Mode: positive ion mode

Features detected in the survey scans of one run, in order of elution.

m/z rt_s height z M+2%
215.132 1066 3.2e1 - -
129.991 1066 2.8e1 - -
663.675 1066 2.7e1 - -
507.481 1066 1.8e1 - -
773.816 1066 1.6e1 - -
672.638 1067 3.6e1 - -
621.635 1067 3.6e1 - -
546.496 1067 2.2e1 - -
250.187 1067 1.7e1 - -
339.362 1067 1.5e1 - -
519.470 1068 2.2e1 - -
145.994 1068 2.4e1 - -
731.649 1069 1.5e1 - -
103.511 1069 4.2e1 - -
422.803 1070 4.1e1 - -
389.824 1070 3.8e1 - -
358.823 1070 4.4e1 - -
145.934 1070 3.2e1 - -
108.968 1070 2.2e1 - -
125.969 1071 2.9e1 - -
124.962 1071 2.6e1 - -
126.970 1071 3.4e1 - -
158.009 1072 1.9e1 - -
341.817 1072 4.1e1 - -
359.823 1072 2.0e1 - -
525.702 1073 1.7e1 - -
102.095 1073 1.5e1 - -
293.868 1073 4.3e1 - -
370.838 1073 3.2e1 - -
199.993 1073 1.9e1 - -
612.664 1073 9.1e0 - -
169.986 1074 4.6e1 - -
420.799 1074 4.3e1 - -
294.871 1074 3.2e1 - -
410.790 1074 1.9e1 - -
291.876 1074 1.3e1 - -
183.994 1075 3.5e1 - -
375.802 1075 1.7e1 - -
454.798 1075 1.3e1 - -
262.871 1076 3.4e1 - -
146.982 1076 2.5e1 - -
570.715 1076 1.2e1 - -
161.471 1076 7.1e0 - -
111.523 1076 1.7e1 - -
121.965 1076 9.1e0 - -
170.980 1076 9.0e0 - -
304.901 1077 4.2e1 - -
153.009 1077 2.8e1 - -
124.964 1077 1.2e1 - -
103.961 1077 1.0e1 - -
507.702 1077 7.1e0 - -
145.938 1077 3.5e1 - -
276.902 1077 2.6e1 - -
109.023 1077 2.1e1 - -
160.977 1077 1.0e1 - -
148.974 1077 9.1e0 - -
110.524 1078 3.9e1 - -
371.811 1078 1.0e1 - -
299.917 1078 3.4e1 - -
127.460 1078 1.5e1 - -
218.871 1078 1.1e1 - -
122.970 1078 9.1e0 - -
263.878 1079 3.2e1 - -
127.981 1079 1.1e1 - -
642.640 1079 8.1e0 - -
185.989 1079 4.8e1 - -
180.995 1079 2.6e1 - -
238.381 1079 1.8e1 - -
136.469 1079 1.3e1 - -
476.733 1079 1.0e1 - -
117.940 1079 1.0e1 - -
112.963 1080 4.2e1 - -
148.474 1080 1.2e1 - -
595.653 1080 9.1e0 - -
109.027 1081 1.4e1 - -
217.861 1081 1.3e1 - -
113.870 1081 7.1e0 - -
185.930 1081 1.5e1 - -
153.956 1081 1.1e1 - -
297.900 1081 9.4e0 - -
355.302 1081 6.1e0 - -
140.967 1082 2.9e1 - -
111.522 1082 1.2e1 - -
144.989 1082 2.8e1 - -
288.905 1082 2.1e1 - -
435.732 1082 1.3e1 - -
124.960 1082 1.0e1 - -
278.903 1082 8.7e0 - -
480.723 1083 3.6e1 - -
218.873 1083 1.6e1 - -
235.879 1083 1.0e1 - -
125.471 1083 8.1e0 - -
263.874 1083 3.8e1 - -
202.025 1083 1.1e1 - -
247.881 1084 1.9e1 - -
512.845 1084 2.1e1 - -
277.909 1084 2.0e1 - -
151.956 1084 1.4e1 - -
371.797 1084 6.1e0 - -
276.906 1085 3.2e1 - -
